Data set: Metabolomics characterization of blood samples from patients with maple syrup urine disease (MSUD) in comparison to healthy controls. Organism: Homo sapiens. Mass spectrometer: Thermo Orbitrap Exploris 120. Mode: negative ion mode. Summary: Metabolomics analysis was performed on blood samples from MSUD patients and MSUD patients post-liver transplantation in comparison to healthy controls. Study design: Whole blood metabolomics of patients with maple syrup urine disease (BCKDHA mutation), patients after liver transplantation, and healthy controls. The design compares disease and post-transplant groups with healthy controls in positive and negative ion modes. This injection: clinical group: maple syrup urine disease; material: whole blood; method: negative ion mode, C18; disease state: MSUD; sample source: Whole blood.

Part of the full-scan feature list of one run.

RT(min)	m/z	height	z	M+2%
2.31	211.929	4.7e4	-	-
2.31	80.917	7.9e5	-	-
2.31	604.362	2.9e5	1	-
2.31	502.294	2.0e5	1	-
2.31	802.597	1.0e5	-	-
2.31	590.347	6.8e4	-	-
2.31	860.539	6.0e4	-	-
2.31	388.293	5.4e4	-	-
2.32	582.510	5.4e4	-	-
2.32	341.270	4.8e4	-	-
2.32	204.018	7.1e4	-	-
2.32	376.188	6.7e4	-	-
2.32	794.567	5.4e4	-	-
2.32	681.579	5.2e4	-	-
2.32	160.936	7.0e5	-	-
2.32	415.264	3.5e5	1	-
2.32	490.281	1.9e5	-	-
2.32	129.976	5.4e4	-	-
2.32	515.189	5.1e4	-	-
2.32	204.086	4.9e4	-	-
2.33	378.277	1.7e5	-	-
2.33	75.808	1.1e5	-	-
2.33	460.283	6.2e4	-	-
2.33	425.258	5.1e5	1	-
2.33	285.243	1.6e5	-	-
2.33	649.523	1.4e5	-	-
2.33	529.313	1.4e5	-	-
2.33	333.226	1.0e5	-	-
2.33	872.585	8.6e4	-	-
2.33	289.219	8.5e4	-	-
2.33	859.534	7.7e4	-	-
2.33	435.252	7.4e4	-	-
2.33	480.193	7.2e4	-	-
2.33	419.317	6.7e4	-	-
2.34	385.236	5.5e5	1	-
2.34	607.474	4.3e5	1	-
2.34	321.211	2.7e5	-	-
2.34	635.508	2.3e5	1	-
2.34	788.545	2.0e5	-	-
2.34	75.809	1.9e5	-	-
2.34	353.306	1.7e5	-	-
2.34	423.273	1.6e5	-	-
2.34	478.259	1.6e5	-	-
2.34	371.220	1.5e5	-	-
2.34	339.233	1.4e5	-	-
2.34	407.265	1.2e5	-	-
2.34	365.251	1.0e5	-	-
2.34	939.531	1.0e5	1	-
2.34	479.195	1.0e5	-	-
2.34	421.280	9.2e4	-	-
2.34	664.420	7.8e4	-	-
2.34	395.264	7.4e4	-	-
2.34	71.014	7.1e4	-	-
2.34	259.243	6.7e4	-	-
2.34	401.210	6.6e4	-	-
2.34	332.230	5.1e4	-	-
2.34	131.948	4.5e4	-	-
2.34	388.211	2.0e5	-	-
2.34	441.279	1.7e5	1	-
2.34	309.205	1.2e5	-	-
2.34	421.333	1.2e5	-	-
2.34	504.275	1.1e5	-	-
2.34	358.242	1.0e5	-	-
2.34	777.553	8.7e4	-	-
2.34	433.333	8.2e4	-	-
2.34	507.370	6.3e4	-	-
2.34	352.286	6.2e4	-	-
2.34	422.277	5.6e4	-	-
2.34	822.613	4.7e4	-	-
2.35	412.343	1.7e5	1	-
2.35	724.529	1.4e5	-	-
2.35	431.226	1.4e5	-	-
2.35	633.489	7.8e4	-	-
2.35	352.294	6.8e4	-	-
2.35	437.291	5.5e4	-	-
2.35	737.496	4.7e4	-	-
2.35	458.349	4.8e5	1	-
2.35	528.310	4.6e5	-	-
2.35	469.284	2.9e5	1	-
2.35	360.193	2.3e5	-	-
2.35	398.328	1.4e5	-	-
2.35	387.275	1.2e5	-	-
2.35	793.559	1.1e5	-	-
2.35	444.333	9.3e4	-	-
2.35	557.457	7.4e4	-	-
2.35	299.223	7.1e4	-	-
2.35	862.617	7.1e4	-	-
2.35	411.252	6.3e4	-	-
2.35	846.623	5.1e4	-	-
2.36	855.595	3.7e5	-	-
2.36	834.523	1.6e5	1	-
2.36	337.236	5.3e4	-	-
2.36	127.001	6.0e5	-	-
2.36	445.332	5.4e5	1	-
2.36	351.290	3.2e5	-	-
2.36	359.242	2.9e5	1	-
2.36	380.257	2.5e5	-	-
2.36	315.235	1.3e5	-	-
2.36	429.179	7.8e4	-	-
2.36	434.277	7.8e4	-	-
2.36	585.492	7.7e4	-	-
2.36	951.613	5.8e4	-	-
2.36	471.351	4.7e4	-	-
2.37	484.364	6.1e5	1	-
2.37	282.252	2.6e5	-	-
2.37	335.220	1.6e5	-	-
2.37	513.310	1.4e5	-	-
2.37	313.079	1.3e5	-	-
2.37	358.246	1.1e5	-	-
2.37	303.217	8.7e4	-	-
2.37	367.285	5.3e4	-	-
2.37	393.285	1.3e5	-	-
2.37	306.135	8.8e4	-	-
2.37	383.317	8.5e4	-	-
2.37	422.336	5.2e4	-	-
2.37	582.510	4.9e4	-	-
2.37	537.416	5.3e5	1	-
2.37	239.060	3.0e5	-	-
2.37	121.016	1.7e5	-	-
2.37	470.349	1.6e5	-	-
2.37	223.028	1.6e5	-	-
2.37	789.548	9.4e4	-	-
2.37	240.059	8.6e4	-	-
2.37	803.600	6.3e4	-	-
2.38	413.291	7.4e5	1	-
2.38	467.374	6.2e5	1	-
2.38	583.474	3.7e5	1	-
2.38	792.555	2.0e5	-	-
2.38	396.251	1.9e5	-	-
2.38	633.510	1.3e5	-	-
2.38	358.242	9.7e4	-	-
2.38	507.442	9.3e4	-	-
2.38	312.823	6.9e4	-	-
2.38	114.936	6.6e4	-	-
2.38	247.042	4.7e4	-	-
2.38	557.321	7.3e5	1	-
2.38	341.251	5.1e5	1	-
2.38	636.350	4.8e5	1	-
2.38	347.220	2.8e5	1	-
2.38	533.458	2.6e5	1	-
2.38	280.226	2.5e5	-	-
2.38	530.302	2.4e5	-	-
2.38	340.254	1.8e5	-	-
2.38	377.210	1.7e5	-	-
2.38	763.597	1.7e5	-	-
2.38	481.313	1.4e5	-	-
2.38	725.594	1.4e5	-	-
2.38	675.414	1.3e5	-	-
2.38	398.277	1.2e5	-	-
2.38	683.547	1.1e5	-	-
2.38	457.190	1.0e5	-	-
2.38	563.505	9.9e4	-	-
2.38	634.513	9.2e4	-	-
2.38	257.240	8.7e4	-	-
2.38	227.015	8.1e4	-	-
2.38	381.260	7.0e4	-	-
2.38	601.363	6.8e4	-	-
2.38	171.030	6.5e4	-	-
2.38	844.498	6.2e4	-	-
2.38	199.134	6.1e4	-	-
2.38	138.587	6.0e4	-	-
2.38	443.239	4.9e4	-	-
2.38	181.072	4.8e4	-	-
2.39	69.808	5.5e5	-	-
2.39	774.566	4.2e5	1	-
2.39	833.519	2.9e5	-	-
2.39	399.274	2.8e5	1	-
2.39	622.334	1.9e5	1	-
2.39	379.158	1.5e5	-	-
2.39	581.455	1.3e5	-	-
2.39	736.493	1.2e5	-	-
2.39	69.808	1.1e5	-	-
2.39	291.233	1.1e5	-	-
2.39	70.059	1.1e5	-	-
2.39	424.343	1.1e5	-	-
2.39	410.328	1.0e5	-	-
2.39	582.342	1.0e5	-	-
2.39	652.323	9.9e4	-	-
2.39	409.332	7.3e4	-	-
2.39	589.448	7.2e4	-	-
2.39	731.307	6.8e4	-	-
2.39	117.020	6.5e4	-	-
2.39	390.286	6.2e4	-	-
2.39	800.581	6.2e4	-	-
2.39	442.177	5.6e4	-	-
2.39	611.508	5.1e5	1	-
2.39	840.576	4.6e5	1	-
2.39	539.432	4.4e5	1	-
2.39	591.463	4.2e5	1	-
2.39	325.239	3.6e5	1	-
2.39	455.195	2.7e5	-	-
2.39	364.211	2.4e5	-	-
2.39	626.277	1.8e5	-	-
2.39	383.265	1.5e5	-	-
2.39	80.002	1.2e5	-	-
2.39	491.374	1.1e5	-	-
2.39	327.291	9.9e4	-	-
2.39	609.489	8.5e4	-	-
2.39	173.046	8.2e4	-	-
2.39	397.332	8.1e4	-	-
